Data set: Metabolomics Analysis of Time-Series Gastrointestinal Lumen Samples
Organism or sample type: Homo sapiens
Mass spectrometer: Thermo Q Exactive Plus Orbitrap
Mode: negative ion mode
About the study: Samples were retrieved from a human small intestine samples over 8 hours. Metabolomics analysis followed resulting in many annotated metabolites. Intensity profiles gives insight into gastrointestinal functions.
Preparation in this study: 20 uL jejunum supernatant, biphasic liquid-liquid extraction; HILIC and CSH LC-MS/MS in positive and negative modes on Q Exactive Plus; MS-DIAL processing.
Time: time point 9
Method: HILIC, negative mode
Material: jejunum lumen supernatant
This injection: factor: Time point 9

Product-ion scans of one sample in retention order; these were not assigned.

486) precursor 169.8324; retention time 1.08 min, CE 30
strong (>30%): 132.866 134.864 169.833

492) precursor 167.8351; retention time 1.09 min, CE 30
strong (>30%): 132.866
medium (5-30%): 167.835

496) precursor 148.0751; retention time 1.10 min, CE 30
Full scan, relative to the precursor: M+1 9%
strong (>30%): 148.075
medium (5-30%): 120.080
weak (<5%): 132.043

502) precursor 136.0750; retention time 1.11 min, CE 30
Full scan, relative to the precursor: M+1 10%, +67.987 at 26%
strong (>30%): 121.052 136.075

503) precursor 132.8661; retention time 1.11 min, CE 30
strong (>30%): 132.866
weak (<5%): 52.910 88.030 110.924 124.997

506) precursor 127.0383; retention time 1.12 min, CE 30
strong (>30%): 71.048

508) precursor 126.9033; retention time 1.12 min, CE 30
strong (>30%): 126.903
weak (<5%): 126.881 126.932

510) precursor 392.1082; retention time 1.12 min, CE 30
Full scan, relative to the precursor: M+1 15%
strong (>30%): 61.987
medium (5-30%): 200.691
weak (<5%): 50.636 56.432 57.611 61.635 68.229 84.776 96.145 99.426 102.823 280.524

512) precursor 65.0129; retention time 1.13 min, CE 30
strong (>30%): 65.013
weak (<5%): 62.051

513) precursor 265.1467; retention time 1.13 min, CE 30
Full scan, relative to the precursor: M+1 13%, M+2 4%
strong (>30%): 96.958 265.147

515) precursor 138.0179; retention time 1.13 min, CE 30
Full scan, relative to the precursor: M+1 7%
strong (>30%): 108.020 138.018
weak (<5%): 82.884

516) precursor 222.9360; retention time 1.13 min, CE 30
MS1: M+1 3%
strong (>30%): 126.903

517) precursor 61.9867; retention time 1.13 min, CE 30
strong (>30%): 61.987

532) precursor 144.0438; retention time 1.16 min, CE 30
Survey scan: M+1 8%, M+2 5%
strong (>30%): 144.044
weak (<5%): 52.867 68.706 72.369 84.903 100.510 103.753 115.297

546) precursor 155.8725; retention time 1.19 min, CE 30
strong (>30%): 57.974 155.873
weak (<5%): 59.908 113.998

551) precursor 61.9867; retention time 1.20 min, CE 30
strong (>30%): 61.987

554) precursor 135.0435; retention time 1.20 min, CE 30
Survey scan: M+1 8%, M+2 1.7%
strong (>30%): 135.043
weak (<5%): 91.053 107.048 117.033

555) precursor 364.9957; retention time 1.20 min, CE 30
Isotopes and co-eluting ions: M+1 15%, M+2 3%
strong (>30%): 285.039
medium (5-30%): 364.996

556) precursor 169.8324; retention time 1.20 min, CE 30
strong (>30%): 132.866 134.864
medium (5-30%): 169.832

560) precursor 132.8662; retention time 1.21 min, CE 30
strong (>30%): 132.866
weak (<5%): 50.759 68.564 71.432 72.905 89.258 96.666 98.193

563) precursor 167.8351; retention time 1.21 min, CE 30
strong (>30%): 132.866
medium (5-30%): 167.835
weak (<5%): 78.917

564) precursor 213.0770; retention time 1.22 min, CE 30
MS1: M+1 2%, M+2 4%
strong (>30%): 197.990 213.077
medium (5-30%): 64.969 149.115
weak (<5%): 63.961 82.970 93.052 125.907 142.003 147.099 177.902

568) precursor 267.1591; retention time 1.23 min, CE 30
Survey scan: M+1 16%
strong (>30%): 223.169
medium (5-30%): 267.159

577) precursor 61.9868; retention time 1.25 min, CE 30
strong (>30%): 61.987

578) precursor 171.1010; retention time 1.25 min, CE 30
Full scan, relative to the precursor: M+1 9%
strong (>30%): 171.101
medium (5-30%): 127.111
weak (<5%): 125.095 134.864 136.861 153.091

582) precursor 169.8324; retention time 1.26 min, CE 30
strong (>30%): 134.864
medium (5-30%): 132.866 169.832

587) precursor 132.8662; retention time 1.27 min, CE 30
strong (>30%): 132.866
weak (<5%): 58.811 64.537 65.693 68.978 74.614 75.368 83.645

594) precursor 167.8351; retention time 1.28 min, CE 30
strong (>30%): 132.866
medium (5-30%): 167.835
weak (<5%): 111.007

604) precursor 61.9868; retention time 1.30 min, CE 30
strong (>30%): 61.987

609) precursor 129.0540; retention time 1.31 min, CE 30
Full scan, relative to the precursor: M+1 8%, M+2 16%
strong (>30%): 51.274 52.617 53.659 55.154 73.257 75.143 120.835

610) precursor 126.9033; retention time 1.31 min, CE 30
strong (>30%): 126.903
weak (<5%): 126.876 126.880 126.925

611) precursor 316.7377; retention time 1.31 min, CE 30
strong (>30%): 316.738
medium (5-30%): 126.903
weak (<5%): 79.182

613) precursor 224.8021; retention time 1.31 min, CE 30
strong (>30%): 97.930 202.300
medium (5-30%): 58.382 65.267 66.639 108.495

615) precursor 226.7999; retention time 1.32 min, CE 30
strong (>30%): 99.924
weak (<5%): 56.706

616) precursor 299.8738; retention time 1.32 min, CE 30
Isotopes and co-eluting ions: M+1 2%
strong (>30%): 126.903
medium (5-30%): 254.816

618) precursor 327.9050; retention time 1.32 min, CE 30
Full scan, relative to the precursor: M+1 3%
strong (>30%): 126.903

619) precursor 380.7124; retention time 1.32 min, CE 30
strong (>30%): 126.903
medium (5-30%): 380.712

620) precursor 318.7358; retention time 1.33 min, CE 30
strong (>30%): 318.736
medium (5-30%): 126.903
weak (<5%): 200.023 239.056

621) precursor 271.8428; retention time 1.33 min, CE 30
strong (>30%): 126.903
medium (5-30%): 254.816 271.843

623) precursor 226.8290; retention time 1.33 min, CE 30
strong (>30%): 99.924 226.829

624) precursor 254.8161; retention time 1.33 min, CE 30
strong (>30%): 126.903 175.023
medium (5-30%): 115.002 254.816
weak (<5%): 71.012 87.007

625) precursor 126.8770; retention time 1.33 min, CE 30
strong (>30%): 126.903
weak (<5%): 126.875 126.880 126.926

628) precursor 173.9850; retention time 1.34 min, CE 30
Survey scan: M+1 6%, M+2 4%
strong (>30%): 94.028 173.985

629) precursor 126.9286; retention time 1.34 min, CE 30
strong (>30%): 126.903
weak (<5%): 126.881 126.927 126.931

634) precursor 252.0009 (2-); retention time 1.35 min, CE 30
strong (>30%): 79.956 212.023 216.980 252.002
medium (5-30%): 53.777 54.914 58.578 61.451 80.509 81.387 112.287 124.015 137.023 183.636 201.135 235.455 243.894 257.765 304.195 400.734 482.821

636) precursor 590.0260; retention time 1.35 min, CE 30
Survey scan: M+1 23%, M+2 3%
strong (>30%): 173.985 335.075 415.033
medium (5-30%): 161.023
weak (<5%): 135.044 291.265

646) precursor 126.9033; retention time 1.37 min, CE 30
strong (>30%): 126.903
weak (<5%): 83.049

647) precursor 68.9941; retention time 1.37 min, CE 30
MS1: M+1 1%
strong (>30%): 68.994

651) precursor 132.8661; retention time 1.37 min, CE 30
strong (>30%): 132.866
weak (<5%): 51.049 51.906 83.950 113.898

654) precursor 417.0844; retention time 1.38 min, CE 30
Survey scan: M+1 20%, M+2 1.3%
strong (>30%): 201.075 337.129 417.085
medium (5-30%): 139.075 157.085 161.023 335.076 337.083
weak (<5%): 79.956 96.958 135.043 153.054 162.027 163.028 183.065

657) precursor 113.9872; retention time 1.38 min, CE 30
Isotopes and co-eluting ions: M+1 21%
strong (>30%): 68.994 69.997
medium (5-30%): 58.978 64.715 78.612 81.603

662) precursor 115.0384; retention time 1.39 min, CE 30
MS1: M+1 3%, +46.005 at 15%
strong (>30%): 71.048 115.039
medium (5-30%): 84.610 97.273

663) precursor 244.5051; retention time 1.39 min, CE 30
strong (>30%): 79.956 204.025
medium (5-30%): 80.963 137.023 163.038 164.046
weak (<5%): 81.951 124.015 179.033 205.025

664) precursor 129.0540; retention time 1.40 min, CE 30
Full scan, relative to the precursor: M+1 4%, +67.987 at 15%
strong (>30%): 65.032 72.095 83.049 105.849

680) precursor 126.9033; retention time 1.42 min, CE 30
strong (>30%): 126.903
weak (<5%): 65.038 83.049

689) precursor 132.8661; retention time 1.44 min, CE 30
strong (>30%): 132.866
weak (<5%): 63.205 63.892 86.716 87.333

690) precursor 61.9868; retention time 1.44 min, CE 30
strong (>30%): 61.987

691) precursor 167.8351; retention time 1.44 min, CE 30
strong (>30%): 132.866
medium (5-30%): 167.835
weak (<5%): 125.023

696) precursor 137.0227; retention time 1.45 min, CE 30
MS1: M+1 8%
strong (>30%): 93.033 137.023
weak (<5%): 87.099 126.926

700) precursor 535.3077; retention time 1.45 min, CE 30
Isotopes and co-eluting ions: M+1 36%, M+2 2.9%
strong (>30%): 535.308
weak (<5%): 96.958 157.020 186.810

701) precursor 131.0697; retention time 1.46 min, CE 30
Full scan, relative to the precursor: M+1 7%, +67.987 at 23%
strong (>30%): 59.012
medium (5-30%): 55.723 58.109 66.354 74.197 74.932 78.724 94.221

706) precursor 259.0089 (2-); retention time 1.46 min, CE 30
strong (>30%): 79.956 219.030 259.009
medium (5-30%): 123.007 137.023 179.034 211.518 216.980 219.532 358.103 438.061
weak (<5%): 80.963 219.066 230.995 299.022 437.054

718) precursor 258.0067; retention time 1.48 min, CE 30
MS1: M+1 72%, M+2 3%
strong (>30%): 178.049
medium (5-30%): 258.007
weak (<5%): 135.043
